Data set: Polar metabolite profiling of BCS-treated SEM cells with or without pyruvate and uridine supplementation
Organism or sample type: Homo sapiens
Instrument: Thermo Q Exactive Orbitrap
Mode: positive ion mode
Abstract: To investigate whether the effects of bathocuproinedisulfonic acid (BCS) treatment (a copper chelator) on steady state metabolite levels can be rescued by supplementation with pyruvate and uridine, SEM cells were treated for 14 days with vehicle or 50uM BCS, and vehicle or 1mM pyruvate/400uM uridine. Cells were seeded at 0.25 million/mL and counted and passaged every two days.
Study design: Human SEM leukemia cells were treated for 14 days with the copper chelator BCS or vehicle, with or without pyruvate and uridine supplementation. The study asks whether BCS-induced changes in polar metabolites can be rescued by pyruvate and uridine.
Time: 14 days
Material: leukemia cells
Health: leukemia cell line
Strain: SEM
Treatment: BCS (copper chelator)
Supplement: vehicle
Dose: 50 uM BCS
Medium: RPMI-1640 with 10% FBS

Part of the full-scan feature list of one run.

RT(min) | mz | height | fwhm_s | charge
9.09 | 405.206 | 1.6e5 | 12 | -
9.09 | 476.067 | 1.5e5 | 12 | -
9.09 | 861.105 | 1.5e5 | 12 | -
9.09 | 178.070 | 1.3e5 | 15 | -
9.09 | 456.059 | 1.1e5 | 31 | -
9.09 | 260.075 | 6.9e4 | 6 | -
9.09 | 176.975 | 6.2e4 | 6 | -
9.11 | 111.007 | 5.8e5 | 16 | -
9.11 | 206.065 | 3.5e5 | 16 | -
9.11 | 393.080 | 2.6e5 | 15 | -
9.11 | 115.039 | 2.0e5 | 21 | -
9.11 | 418.959 | 1.8e5 | 13 | -
9.11 | 176.055 | 1.7e5 | 12 | -
9.11 | 307.064 | 9.4e4 | 10 | -
9.11 | 384.075 | 8.2e4 | 21 | -
9.14 | 85.028 | 5.4e5 | 21 | -
9.14 | 133.060 | 4.9e5 | 9 | -
9.14 | 413.035 | 4.1e5 | 16 | -
9.14 | 92.016 | 3.7e5 | 13 | -
9.14 | 272.042 | 3.0e5 | 18 | -
9.14 | 389.009 | 2.7e5 | 18 | -
9.14 | 500.053 | 2.3e5 | 15 | -
9.14 | 485.073 | 2.3e5 | 16 | -
9.14 | 112.022 | 2.0e5 | 13 | -
9.14 | 310.038 | 1.9e5 | 16 | -
9.14 | 258.053 | 1.9e5 | 34 | -
9.14 | 258.519 | 1.6e5 | 10 | -
9.14 | 175.005 | 1.4e5 | 25 | -
9.14 | 233.112 | 1.4e5 | 10 | -
9.14 | 561.091 | 1.3e5 | 7 | -
9.14 | 154.049 | 1.2e5 | 7 | -
9.14 | 562.096 | 1.1e5 | 12 | -
9.14 | 276.070 | 1.1e5 | 12 | -
9.14 | 293.040 | 1.0e5 | 13 | -
9.14 | 229.117 | 9.4e4 | 12 | -
9.14 | 393.092 | 7.1e4 | 10 | -
9.16 | 435.017 | 4.5e5 | 31 | 1
9.16 | 374.128 | 3.3e5 | 12 | -
9.16 | 182.057 | 2.7e5 | 10 | -
9.16 | 742.087 | 2.4e5 | 24 | -
9.16 | 248.034 | 1.9e5 | 9 | -
9.16 | 568.054 | 1.6e5 | 25 | -
9.16 | 128.034 | 1.5e5 | 16 | -
9.16 | 588.082 | 1.4e5 | 24 | -
9.16 | 329.144 | 1.3e5 | 13 | -
9.16 | 171.054 | 1.2e5 | 9 | -
9.16 | 370.095 | 1.2e5 | 7 | -
9.16 | 322.075 | 9.9e4 | 18 | -
9.16 | 302.052 | 9.9e4 | 9 | -
9.19 | 375.051 | 3.1e5 | 31 | -
9.19 | 367.147 | 1.7e5 | 12 | -
9.19 | 575.028 | 1.5e5 | 22 | -
9.19 | 245.112 | 1.4e5 | 15 | -
9.19 | 508.038 | 1.2e5 | 10 | -
9.19 | 324.022 | 1.1e5 | 13 | -
9.19 | 167.106 | 8.1e4 | 9 | -
9.21 | 112.039 | 2.3e5 | 16 | -
9.21 | 426.045 | 2.0e5 | 13 | -
9.21 | 593.038 | 1.5e5 | 22 | -
9.21 | 159.040 | 1.4e5 | 13 | -
9.24 | 147.028 | 5.8e5 | 10 | -
9.24 | 72.080 | 5.2e5 | 10 | -
9.24 | 430.062 | 5.0e5 | 19 | 1
9.24 | 232.081 | 3.3e5 | 12 | -
9.24 | 395.024 | 3.3e5 | 22 | 1
9.24 | 176.066 | 2.8e5 | 12 | -
9.24 | 147.125 | 2.6e5 | 10 | -
9.24 | 73.789 | 1.8e5 | 13 | -
9.24 | 80.049 | 1.6e5 | 18 | -
9.24 | 570.071 | 1.4e5 | 16 | -
9.24 | 532.087 | 1.3e5 | 6 | -
9.24 | 150.026 | 1.0e5 | 250 | -
9.24 | 169.085 | 9.2e4 | 24 | -
9.26 | 233.076 | 5.1e5 | 26 | -
9.26 | 85.052 | 2.8e5 | 9 | -
9.26 | 178.122 | 2.1e5 | 12 | -
9.26 | 507.124 | 1.9e5 | 15 | -
9.26 | 377.026 | 1.7e5 | 19 | -
9.26 | 172.152 | 1.3e5 | 31 | -
9.26 | 124.039 | 1.1e5 | 13 | -
9.29 | 158.153 | 4.4e5 | 18 | -
9.29 | 364.054 | 3.4e5 | 13 | -
9.29 | 386.090 | 2.7e5 | 10 | -
9.29 | 220.081 | 2.5e5 | 12 | -
9.29 | 412.086 | 1.3e5 | 32 | -
9.29 | 213.159 | 9.7e4 | 28 | -
9.29 | 417.066 | 9.4e4 | 15 | -
9.29 | 239.127 | 7.6e4 | 33 | -
9.31 | 372.042 | 5.1e5 | 16 | 2
9.31 | 73.789 | 4.4e5 | 9 | -
9.31 | 130.059 | 3.3e5 | 10 | -
9.31 | 200.068 | 1.9e5 | 12 | -
9.31 | 542.067 | 1.8e5 | 9 | -
9.31 | 120.055 | 1.6e5 | 41 | -
9.31 | 117.091 | 1.2e5 | 40 | -
9.31 | 401.008 | 1.1e5 | 15 | -
9.31 | 445.975 | 1.1e5 | 13 | -
9.31 | 537.166 | 1.0e5 | 18 | -
9.31 | 152.128 | 7.0e4 | 10 | -
9.33 | 102.127 | 3.7e5 | 13 | -
9.33 | 410.071 | 3.5e5 | 24 | -
9.33 | 198.052 | 2.3e5 | 9 | -
9.33 | 368.047 | 2.1e5 | 18 | -
9.33 | 276.039 | 1.9e5 | 19 | -
9.33 | 73.028 | 8.4e4 | 9 | -
9.36 | 416.065 | 4.1e5 | 16 | -
9.36 | 190.118 | 2.2e5 | 12 | -
9.36 | 364.554 | 1.5e5 | 19 | -
9.36 | 483.107 | 1.2e5 | 9 | -
9.36 | 272.171 | 1.0e5 | 31 | -
9.38 | 492.112 | 4.9e5 | 12 | -
9.38 | 157.060 | 3.6e5 | 9 | -
9.38 | 70.028 | 2.2e5 | 9 | -
9.38 | 98.023 | 1.5e5 | 7 | -
9.38 | 173.091 | 1.5e5 | 10 | -
9.38 | 115.050 | 1.2e5 | 7 | -
9.38 | 138.054 | 9.2e4 | 13 | -
9.38 | 167.106 | 8.7e4 | 18 | -
9.38 | 144.047 | 8.5e4 | 19 | -
9.41 | 263.086 | 5.6e5 | 10 | -
9.41 | 155.042 | 4.8e5 | 12 | -
9.41 | 301.113 | 3.9e5 | 10 | -
9.41 | 391.016 | 3.1e5 | 25 | -
9.41 | 365.103 | 2.9e5 | 13 | -
9.41 | 281.060 | 2.8e5 | 18 | -
9.41 | 317.076 | 1.6e5 | 12 | -
9.41 | 419.108 | 1.1e5 | 9 | -
9.43 | 743.084 | 5.5e5 | 24 | 1
9.43 | 567.050 | 4.1e5 | 32 | -
9.43 | 398.014 | 3.4e5 | 10 | -
9.43 | 133.100 | 2.8e5 | 9 | -
9.43 | 323.143 | 2.1e5 | 10 | -
9.43 | 360.148 | 1.3e5 | 7 | -
9.43 | 559.053 | 1.3e5 | 7 | -
9.43 | 459.069 | 1.1e5 | 16 | -
9.43 | 204.086 | 9.3e4 | 7 | -
9.43 | 329.046 | 8.4e4 | 7 | -
9.43 | 285.093 | 7.3e4 | 15 | -
9.46 | 337.092 | 5.2e5 | 35 | -
9.46 | 461.014 | 3.9e5 | 7 | -
9.46 | 347.070 | 3.6e5 | 10 | -
9.46 | 693.128 | 3.5e5 | 13 | -
9.46 | 257.076 | 3.5e5 | 12 | -
9.46 | 333.105 | 3.2e5 | 10 | -
9.46 | 172.060 | 2.5e5 | 12 | -
9.46 | 338.084 | 2.4e5 | 35 | -
9.46 | 233.026 | 2.3e5 | 7 | -
9.46 | 84.042 | 1.9e5 | 9 | -
9.46 | 301.051 | 1.8e5 | 6 | -
9.46 | 329.060 | 1.7e5 | 13 | -
9.46 | 414.057 | 1.5e5 | 9 | -
9.46 | 101.016 | 1.5e5 | 15 | -
9.46 | 417.043 | 1.5e5 | 9 | -
9.46 | 391.045 | 1.4e5 | 32 | -
9.46 | 172.116 | 1.3e5 | 25 | -
9.46 | 450.102 | 1.3e5 | 6 | -
9.46 | 255.058 | 1.2e5 | 7 | -
9.46 | 738.128 | 1.2e5 | 21 | -
9.46 | 122.071 | 1.2e5 | 33 | -
9.46 | 188.055 | 1.1e5 | 7 | -
9.46 | 566.057 | 1.0e5 | 12 | -
9.46 | 268.101 | 9.0e4 | 15 | -
9.46 | 415.060 | 8.2e4 | 10 | -
9.46 | 231.010 | 8.1e4 | 7 | -
9.46 | 460.018 | 8.0e4 | 6 | -
9.46 | 245.076 | 7.1e4 | 6 | -
9.46 | 222.096 | 7.0e4 | 15 | -
9.46 | 256.012 | 5.8e4 | 9 | -
9.48 | 212.052 | 4.7e5 | 7 | -
9.48 | 367.003 | 4.5e5 | 6 | -
9.48 | 324.091 | 3.7e5 | 6 | -
9.48 | 294.081 | 2.8e5 | 7 | -
9.48 | 96.044 | 1.8e5 | 10 | -
9.48 | 364.103 | 1.7e5 | 6 | -
9.48 | 296.096 | 1.4e5 | 4 | -
9.48 | 321.091 | 1.2e5 | 16 | -
9.48 | 178.070 | 1.2e5 | 7 | -
9.48 | 323.107 | 9.7e4 | 9 | -
9.48 | 150.127 | 9.2e4 | 25 | -
9.48 | 182.027 | 9.0e4 | 6 | -
9.48 | 291.067 | 8.6e4 | 6 | -
9.48 | 127.050 | 7.1e4 | 12 | -
9.48 | 295.210 | 7.1e4 | 27 | -
9.48 | 302.097 | 5.5e4 | 10 | -
9.48 | 581.049 | 5.1e4 | 9 | -
9.51 | 361.181 | 5.3e5 | 12 | 1
9.51 | 666.128 | 5.1e5 | 13 | 1
9.51 | 466.097 | 3.4e5 | 6 | -
9.51 | 83.060 | 2.2e5 | 172 | -
9.51 | 290.067 | 1.8e5 | 6 | -
9.51 | 361.170 | 1.3e5 | 9 | -
9.51 | 298.038 | 1.0e5 | 10 | -
9.51 | 126.055 | 8.9e4 | 16 | -
9.51 | 128.070 | 8.2e4 | 16 | -
9.51 | 160.060 | 7.4e4 | 13 | -
9.51 | 249.184 | 5.4e4 | 12 | -
9.53 | 508.108 | 3.8e5 | 9 | -
9.53 | 267.097 | 3.3e5 | 10 | -
9.53 | 101.059 | 2.4e5 | 13 | -
9.53 | 507.111 | 1.2e5 | 10 | -
9.53 | 427.097 | 1.1e5 | 10 | -
9.53 | 221.003 | 9.6e4 | 7 | -
9.53 | 688.105 | 9.5e4 | 9 | -
9.53 | 153.090 | 5.8e4 | 16 | -
9.53 | 178.159 | 5.3e4 | 7 | -
9.56 | 88.112 | 4.3e5 | 18 | -
9.56 | 119.089 | 2.0e5 | 15 | -
9.56 | 120.044 | 1.5e5 | 15 | -
9.56 | 100.075 | 1.5e5 | 18 | -
9.56 | 240.107 | 1.2e5 | 12 | -
9.56 | 160.133 | 8.7e4 | 141 | -
9.56 | 138.091 | 4.8e4 | 7 | -
9.58 | 253.104 | 1.3e5 | 137 | -
9.58 | 255.008 | 7.3e4 | 9 | -
9.58 | 293.174 | 6.2e4 | 9 | -
9.58 | 98.096 | 4.0e4 | 9 | -
9.61 | 227.113 | 4.2e5 | 10 | -
9.61 | 148.011 | 1.9e5 | 6 | -
9.61 | 79.043 | 1.2e5 | 15 | -
9.61 | 377.047 | 9.3e4 | 9 | -
9.61 | 687.139 | 9.1e4 | 9 | -
9.61 | 175.071 | 8.9e4 | 13 | -
9.61 | 177.159 | 8.9e4 | 75 | -
9.61 | 460.201 | 8.8e4 | 18 | -
9.61 | 665.160 | 8.2e4 | 9 | -
9.61 | 540.043 | 8.1e4 | 16 | -
9.61 | 175.089 | 7.1e4 | 9 | -
9.61 | 211.169 | 6.6e4 | 10 | -
9.61 | 130.059 | 5.2e4 | 9 | -
9.63 | 317.081 | 5.7e5 | 10 | 1
9.63 | 278.086 | 5.4e5 | 9 | -
9.63 | 148.107 | 3.6e5 | 9 | -
9.63 | 358.070 | 2.4e5 | 13 | -
9.63 | 226.037 | 2.0e5 | 10 | -
9.63 | 107.065 | 1.7e5 | 13 | -
9.63 | 145.097 | 1.1e5 | 7 | -
9.63 | 143.056 | 9.2e4 | 13 | -
9.63 | 158.165 | 9.1e4 | 15 | -
9.63 | 452.319 | 7.6e4 | 21 | -
9.63 | 169.085 | 6.8e4 | 22 | -
9.63 | 139.075 | 6.5e4 | 22 | -
9.63 | 647.453 | 6.1e4 | 16 | -
9.63 | 363.170 | 5.2e4 | 13 | -
9.63 | 461.356 | 5.1e4 | 12 | -
9.63 | 235.153 | 4.6e4 | 7 | -
9.66 | 170.042 | 5.9e5 | 9 | -
9.66 | 156.041 | 5.5e5 | 4 | -
9.66 | 146.165 | 3.2e5 | 16 | -
9.66 | 85.028 | 2.9e5 | 10 | -
9.66 | 131.047 | 2.8e5 | 10 | -
9.66 | 295.111 | 2.3e5 | 9 | -
9.66 | 244.165 | 1.8e5 | 41 | -
9.66 | 280.135 | 1.6e5 | 22 | -
9.66 | 144.138 | 1.5e5 | 502 | -
9.66 | 89.107 | 1.3e5 | 27 | -
9.66 | 260.075 | 1.2e5 | 7 | -
9.66 | 384.112 | 1.2e5 | 9 | -
9.66 | 333.175 | 1.2e5 | 9 | -
9.66 | 570.120 | 9.7e4 | 7 | -
9.66 | 254.018 | 9.7e4 | 7 | -
9.66 | 354.058 | 9.1e4 | 6 | -
9.66 | 142.122 | 8.2e4 | 10 | -
9.66 | 133.085 | 7.3e4 | 13 | -
9.66 | 75.031 | 7.2e4 | 13 | -
9.66 | 200.128 | 6.0e4 | 13 | -
9.68 | 371.039 | 4.9e5 | 15 | -
9.68 | 537.040 | 4.1e5 | 30 | 1
9.68 | 192.024 | 3.4e5 | 10 | -
9.68 | 153.070 | 2.5e5 | 10 | -
9.68 | 479.129 | 2.5e5 | 7 | -
9.68 | 333.058 | 2.1e5 | 10 | -
9.68 | 170.096 | 1.9e5 | 31 | -
9.68 | 444.377 | 1.4e5 | 81 | -
9.68 | 227.102 | 1.2e5 | 24 | -
9.68 | 387.137 | 1.2e5 | 10 | -
9.68 | 219.097 | 1.2e5 | 6 | -
9.68 | 211.056 | 1.1e5 | 6 | -
9.68 | 544.173 | 1.0e5 | 30 | -
9.68 | 332.077 | 1.0e5 | 15 | -
9.68 | 245.112 | 9.7e4 | 21 | -
9.68 | 548.142 | 9.7e4 | 6 | -
9.68 | 241.059 | 8.1e4 | 27 | -
9.68 | 559.019 | 7.4e4 | 10 | -
9.68 | 233.174 | 5.5e4 | 13 | -
9.68 | 152.056 | 4.9e4 | 9 | -
9.71 | 488.118 | 2.3e5 | 6 | -
9.71 | 89.054 | 2.3e5 | 10 | -
9.71 | 371.095 | 1.7e5 | 6 | -
9.71 | 249.107 | 1.7e5 | 9 | -
9.71 | 242.076 | 1.6e5 | 7 | -
9.71 | 198.052 | 1.5e5 | 7 | -
9.71 | 130.090 | 1.3e5 | 10 | -
9.71 | 229.198 | 1.2e5 | 13 | -
9.71 | 187.180 | 1.1e5 | 19 | -
9.71 | 203.175 | 8.6e4 | 18 | -
9.71 | 142.086 | 8.5e4 | 13 | -
9.71 | 85.052 | 8.4e4 | 12 | -
9.71 | 391.191 | 7.1e4 | 7 | -
9.71 | 106.086 | 4.6e4 | 10 | -
9.73 | 340.025 | 5.0e5 | 7 | -
9.73 | 178.023 | 1.9e5 | 7 | -
9.73 | 234.019 | 1.4e5 | 22 | -
9.73 | 284.031 | 1.3e5 | 13 | -
9.73 | 148.081 | 1.1e5 | 10 | -
9.73 | 434.332 | 6.8e4 | 27 | -
9.76 | 361.088 | 4.4e5 | 10 | -
9.76 | 538.133 | 3.2e5 | 12 | -
9.76 | 516.150 | 3.2e5 | 13 | -
9.76 | 86.096 | 3.0e5 | 6 | -
9.76 | 311.075 | 2.1e5 | 9 | -
9.76 | 184.118 | 1.4e5 | 10 | -
9.76 | 123.080 | 7.2e4 | 21 | -
9.78 | 222.028 | 4.6e5 | 12 | -
9.78 | 184.057 | 4.0e5 | 18 | -
9.78 | 132.065 | 3.8e5 | 6 | -
9.78 | 104.106 | 3.3e5 | 6 | -
9.78 | 184.045 | 2.3e5 | 10 | -
9.78 | 80.973 | 1.7e5 | 6 | -
9.78 | 184.040 | 1.3e5 | 21 | -
9.78 | 199.144 | 1.2e5 | 7 | -
9.78 | 75.099 | 1.1e5 | 42 | -
9.78 | 684.194 | 1.1e5 | 10 | -
9.80 | 399.072 | 5.8e5 | 12 | -
9.80 | 71.072 | 2.2e5 | 7 | -
9.80 | 353.121 | 1.3e5 | 12 | -
9.80 | 494.141 | 1.3e5 | 7 | -
9.80 | 425.042 | 1.1e5 | 12 | -
9.80 | 141.138 | 8.6e4 | 502 | -
9.80 | 118.122 | 8.4e4 | 34 | -
9.80 | 218.110 | 8.4e4 | 58 | -
9.80 | 378.121 | 7.7e4 | 7 | -
9.80 | 460.202 | 6.6e4 | 10 | -
9.83 | 395.158 | 5.7e5 | 13 | -
9.83 | 86.096 | 4.6e5 | 16 | -
9.83 | 263.053 | 3.6e5 | 21 | -
9.83 | 582.207 | 3.3e5 | 7 | -
9.83 | 550.205 | 2.4e5 | 6 | -
9.83 | 161.164 | 1.8e5 | 141 | -
9.83 | 205.190 | 1.7e5 | 90 | -
9.83 | 166.062 | 1.2e5 | 10 | -
9.83 | 168.122 | 9.5e4 | 30 | -
9.83 | 157.169 | 8.2e4 | 18 | -
9.83 | 71.071 | 7.9e4 | 16 | -
9.83 | 256.175 | 6.5e4 | 27 | -
9.83 | 129.065 | 6.2e4 | 45 | -
9.83 | 87.104 | 6.0e4 | 36 | -
9.85 | 128.143 | 3.9e5 | 162 | -
9.85 | 264.047 | 2.7e5 | 22 | -
9.85 | 369.116 | 2.1e5 | 9 | -
9.85 | 192.138 | 1.6e5 | 43 | -
9.85 | 95.101 | 1.6e5 | 16 | -
9.85 | 298.095 | 1.6e5 | 21 | -
9.85 | 92.046 | 1.1e5 | 12 | -
9.85 | 91.783 | 5.8e4 | 7 | -
9.88 | 186.052 | 2.4e5 | 12 | -
9.88 | 263.049 | 2.2e5 | 21 | -
9.88 | 536.164 | 1.5e5 | 25 | -
9.88 | 398.079 | 1.1e5 | 6 | -
9.88 | 610.177 | 1.1e5 | 36 | -
9.88 | 116.034 | 8.5e4 | 9 | -
9.88 | 363.186 | 8.2e4 | 10 | -
9.88 | 70.065 | 6.9e4 | 22 | -
9.88 | 71.084 | 5.0e4 | 19 | -
9.90 | 184.140 | 5.8e5 | 21 | -
9.90 | 710.110 | 4.7e5 | 10 | -
9.90 | 270.147 | 1.9e5 | 19 | -
9.90 | 721.500 | 1.2e5 | 71 | -
9.90 | 161.128 | 1.0e5 | 9 | -
9.90 | 143.154 | 1.0e5 | 460 | -
9.90 | 461.357 | 8.2e4 | 67 | -
9.90 | 154.050 | 6.8e4 | 19 | -
9.90 | 300.200 | 5.5e4 | 22 | -
9.93 | 691.130 | 5.2e5 | 9 | 1
9.93 | 264.054 | 1.6e5 | 18 | -
9.93 | 76.458 | 1.5e5 | 7 | -
9.93 | 149.059 | 1.3e5 | 483 | -
9.93 | 405.196 | 8.4e4 | 10 | -
9.93 | 200.164 | 8.1e4 | 19 | -
9.93 | 116.107 | 7.1e4 | 138 | -
9.95 | 660.099 | 1.9e5 | 13 | -
9.95 | 178.122 | 1.5e5 | 120 | -
9.95 | 345.103 | 1.4e5 | 10 | -
9.95 | 194.084 | 8.7e4 | 12 | -
9.95 | 169.086 | 7.4e4 | 42 | -
9.95 | 153.091 | 7.2e4 | 471 | -
9.95 | 837.136 | 6.8e4 | 9 | -
9.95 | 131.162 | 6.5e4 | 80 | -
9.95 | 71.571 | 5.0e4 | 6 | -
9.98 | 84.044 | 3.2e5 | 28 | -
9.98 | 321.052 | 2.8e5 | 15 | -
9.98 | 376.024 | 1.8e5 | 12 | -
9.98 | 336.138 | 1.5e5 | 10 | -
9.98 | 184.179 | 1.3e5 | 16 | -
9.98 | 272.999 | 1.3e5 | 12 | -
9.98 | 150.127 | 9.0e4 | 142 | -
9.98 | 563.118 | 8.7e4 | 7 | -
9.98 | 117.091 | 7.1e4 | 478 | -
9.98 | 379.105 | 6.6e4 | 9 | -
9.98 | 142.086 | 6.1e4 | 12 | -
9.98 | 121.086 | 5.7e4 | 30 | -
